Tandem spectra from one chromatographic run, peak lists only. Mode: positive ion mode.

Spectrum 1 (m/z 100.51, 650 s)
short (0-5%)	100.0395
medium (5-20%)	100.0510 / 100.1124
tall (20-100%)	100.0761

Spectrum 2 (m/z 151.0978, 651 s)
short (0-5%)	105.0701 / 107.0606 / 109.0648 / 109.1014 / 123.0797 / 133.1013
medium (5-20%)	107.0858 / 109.0762 / 124.0872 / 134.0713
tall (20-100%)	110.0715 / 111.0794 / 151.0977

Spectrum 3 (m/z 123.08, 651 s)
short (0-5%)	104.1694 / 105.3844 / 113.4333
tall (20-100%)	123.0794

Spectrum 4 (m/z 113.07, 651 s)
medium (5-20%)	113.0603 / 113.0839
tall (20-100%)	113.0714 / 113.0905 / 113.1075

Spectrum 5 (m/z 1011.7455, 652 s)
short (0-5%)	122.0994 / 237.1568 / 313.1212 / 482.3159 / 605.4568 / 681.0715
medium (5-20%)	758.5168 / 759.5374
tall (20-100%)	731.5040 / 732.5096 / 760.5377

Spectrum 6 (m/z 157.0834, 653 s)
short (0-5%)	111.0745 / 111.0811 / 111.0921 / 111.1174 / 113.9640 / 139.1119
medium (5-20%)	133.9745
tall (20-100%)	115.9643 / 157.0836

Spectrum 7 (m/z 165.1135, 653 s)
short (0-5%)	108.0558 / 109.0764 / 109.1012 / 112.0875 / 116.9720 / 121.0762 / 121.1012 / 122.0226 / 123.0800 / 123.1171 / 124.0504 / 136.0866 / 147.0798
medium (5-20%)	107.0606 / 110.0713 / 111.0797 / 111.0918 / 119.0858 / 122.0714 / 123.0666 / 123.0917 / 125.0948 / 137.0595 / 137.0959 / 138.1026
tall (20-100%)	124.0870 / 148.0865 / 165.1133

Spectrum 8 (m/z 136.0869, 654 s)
short (0-5%)	107.0606 / 109.0108 / 121.0637
medium (5-20%)	119.0606
tall (20-100%)	109.0763 / 136.0868

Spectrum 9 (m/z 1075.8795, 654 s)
short (0-5%)	239.1138 / 268.9780 / 270.9936 / 279.7761 / 327.0905 / 374.0075 / 398.8235 / 475.3965 / 477.8914
medium (5-20%)	147.1196 / 197.0114 / 198.9902 / 230.9808 / 232.9964 / 240.9829 / 247.0122 / 248.9916 / 254.9619 / 254.9984 / 256.9782 / 281.1047 / 283.0856 / 297.0994 / 299.0796 / 325.0786 / 339.0927 / 391.3033 / 433.2990 / 435.2756
tall (20-100%)	171.0133 / 213.0064 / 214.9855 / 229.0014 / 267.0904 / 601.4846 / 769.6741

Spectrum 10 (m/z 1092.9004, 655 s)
short (0-5%)	109.0733 / 147.1194 / 197.0108 / 232.9965 / 320.7630 / 367.4435 / 465.5689
medium (5-20%)	171.0136 / 198.9902 / 239.1141 / 240.9839 / 247.0124 / 248.9906 / 254.9981 / 268.9778 / 283.0836 / 297.0999 / 299.0798 / 325.0769 / 340.9536 / 391.3037 / 409.1714 / 433.2971 / 435.2797 / 507.2819
tall (20-100%)	213.0065 / 214.9858 / 229.0015 / 267.0898 / 281.1060 / 601.4850 / 769.6765

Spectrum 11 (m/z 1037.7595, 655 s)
short (0-5%)	219.9431 / 248.3020 / 257.2986 / 383.7307 / 515.5309 / 576.6279 / 579.0135 / 591.9619
medium (5-20%)	755.5086 / 783.5375 / 785.5515
tall (20-100%)	757.5202 / 1037.7621

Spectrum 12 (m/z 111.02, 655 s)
tall (20-100%)	106.0150

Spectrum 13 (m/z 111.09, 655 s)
short (0-5%)	110.0715 / 111.0442 / 111.0557 / 111.0680
tall (20-100%)	111.0919

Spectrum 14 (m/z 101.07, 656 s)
medium (5-20%)	101.0792
tall (20-100%)	101.0349 / 101.0713 / 101.1077

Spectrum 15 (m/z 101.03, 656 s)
tall (20-100%)	101.0349 / 101.0713 / 101.0793 / 101.1077

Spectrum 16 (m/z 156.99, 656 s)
short (0-5%)	111.0747 / 139.1110
medium (5-20%)	133.9746
tall (20-100%)	115.9643

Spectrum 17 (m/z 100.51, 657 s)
short (0-5%)	100.0396
medium (5-20%)	100.0509 / 100.1124
tall (20-100%)	100.0760

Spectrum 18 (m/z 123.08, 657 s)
short (0-5%)	115.5081
tall (20-100%)	123.0794

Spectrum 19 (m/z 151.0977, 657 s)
short (0-5%)	105.0703 / 109.0649 / 109.1015
medium (5-20%)	107.0858 / 109.0762 / 124.0871 / 134.0714
tall (20-100%)	110.0715 / 111.0794 / 151.0977

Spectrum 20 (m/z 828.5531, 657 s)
short (0-5%)	211.0055 / 294.7997 / 320.0949 / 363.0487 / 449.2318 / 491.2508 / 505.2577 / 548.2413 / 549.3329 / 633.4250 / 799.5275
medium (5-20%)	507.2394 / 521.2531 / 522.2590 / 535.2330 / 828.5486
tall (20-100%)	477.2267 / 549.2493 / 550.2565

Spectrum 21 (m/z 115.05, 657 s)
medium (5-20%)	115.1231
tall (20-100%)	115.0502 / 115.0756 / 115.0870 / 115.0949

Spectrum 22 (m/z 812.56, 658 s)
short (0-5%)	433.2379 / 519.2374
medium (5-20%)	490.2728 / 535.2702
tall (20-100%)	447.2171 / 461.2324 / 462.2404 / 533.2537 / 534.2617 / 812.5577

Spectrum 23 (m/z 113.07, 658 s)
medium (5-20%)	113.0598 / 113.0837
tall (20-100%)	113.0713 / 113.0904 / 113.1074

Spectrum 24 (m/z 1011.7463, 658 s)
short (0-5%)	239.2364 / 309.2426 / 341.2682 / 441.2806 / 481.3135 / 729.4929 / 757.5241
medium (5-20%)	755.5063
tall (20-100%)	731.5054 / 759.5365 / 1011.7453

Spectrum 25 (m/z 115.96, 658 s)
medium (5-20%)	116.0710
tall (20-100%)	115.9643 / 116.1070 / 116.1436

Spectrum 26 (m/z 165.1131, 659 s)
short (0-5%)	109.0764 / 109.1013 / 110.0714 / 111.0798 / 112.0876 / 116.9719 / 122.0234 / 123.0813 / 124.0506 / 125.0706 / 136.0878 / 137.0594 / 137.0963 / 138.0665 / 147.0805 / 150.1032
medium (5-20%)	107.0605 / 111.0918 / 119.0859 / 122.0714 / 123.0666 / 123.0918 / 125.0947 / 138.1025
tall (20-100%)	124.0871 / 148.0867 / 165.1136

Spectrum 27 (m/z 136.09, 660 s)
short (0-5%)	107.0607
medium (5-20%)	119.0604
tall (20-100%)	109.0763 / 136.0868

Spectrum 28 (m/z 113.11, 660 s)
short (0-5%)	108.0116
tall (20-100%)	113.1074

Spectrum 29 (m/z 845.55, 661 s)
short (0-5%)	500.1510 / 524.2373 / 535.2635 / 538.2480 / 539.3766 / 656.2687 / 707.1760
medium (5-20%)	447.2183 / 490.2724 / 539.2629 / 549.2496 / 566.2496 / 567.2581
tall (20-100%)	461.2328 / 462.2404 / 533.2525 / 534.2618 / 812.5600

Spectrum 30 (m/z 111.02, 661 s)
short (0-5%)	110.0716 / 111.0442 / 111.0680
tall (20-100%)	111.0919

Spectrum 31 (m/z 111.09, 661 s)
short (0-5%)	102.9566 / 106.0151
tall (20-100%)	111.0919

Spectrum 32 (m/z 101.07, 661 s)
tall (20-100%)	101.0349 / 101.0713 / 101.0793 / 101.1077

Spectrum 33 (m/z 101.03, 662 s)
medium (5-20%)	101.0793
tall (20-100%)	101.0349 / 101.0713 / 101.1077

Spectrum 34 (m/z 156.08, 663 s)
medium (5-20%)	114.0668 / 156.0795
tall (20-100%)	110.0716 / 139.0741

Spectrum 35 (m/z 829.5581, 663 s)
short (0-5%)	449.2316 / 506.2519 / 509.2562 / 521.2539
medium (5-20%)	477.2263 / 478.2308 / 522.2570 / 523.2678 / 535.2314 / 536.2377 / 549.2479 / 829.5610
tall (20-100%)	550.2554 / 551.2632

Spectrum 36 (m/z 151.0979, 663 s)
short (0-5%)	105.0701 / 107.0606 / 109.0648 / 109.1014 / 133.1012
medium (5-20%)	107.0858 / 109.0763 / 124.0870 / 134.0713
tall (20-100%)	110.0715 / 111.0794 / 151.0977

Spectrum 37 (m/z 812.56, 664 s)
short (0-5%)	433.2399 / 490.2733 / 519.2360
medium (5-20%)	462.2407 / 535.2689 / 812.5585
tall (20-100%)	447.2171 / 461.2326 / 533.2543 / 534.2620

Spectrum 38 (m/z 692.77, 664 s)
short (0-5%)	268.2996 / 286.3102 / 454.4977 / 496.5412
medium (5-20%)	492.5504 / 522.5956
tall (20-100%)	282.3152 / 520.5814 / 538.5917

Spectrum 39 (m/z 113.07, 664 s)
medium (5-20%)	113.0599
tall (20-100%)	113.0711 / 113.0904 / 113.1075

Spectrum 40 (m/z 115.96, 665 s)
short (0-5%)	116.0709
medium (5-20%)	115.9643 / 116.1072
tall (20-100%)	116.1435

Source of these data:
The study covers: Homo sapiens, Felis catus
MS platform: qExactive
Study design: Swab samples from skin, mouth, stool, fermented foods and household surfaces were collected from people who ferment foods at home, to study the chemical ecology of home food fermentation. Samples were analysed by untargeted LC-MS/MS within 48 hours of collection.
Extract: 70% methanol swab extract
Method: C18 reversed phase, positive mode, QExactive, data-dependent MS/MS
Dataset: Fermentation Festival Samples GNPS
MassIVE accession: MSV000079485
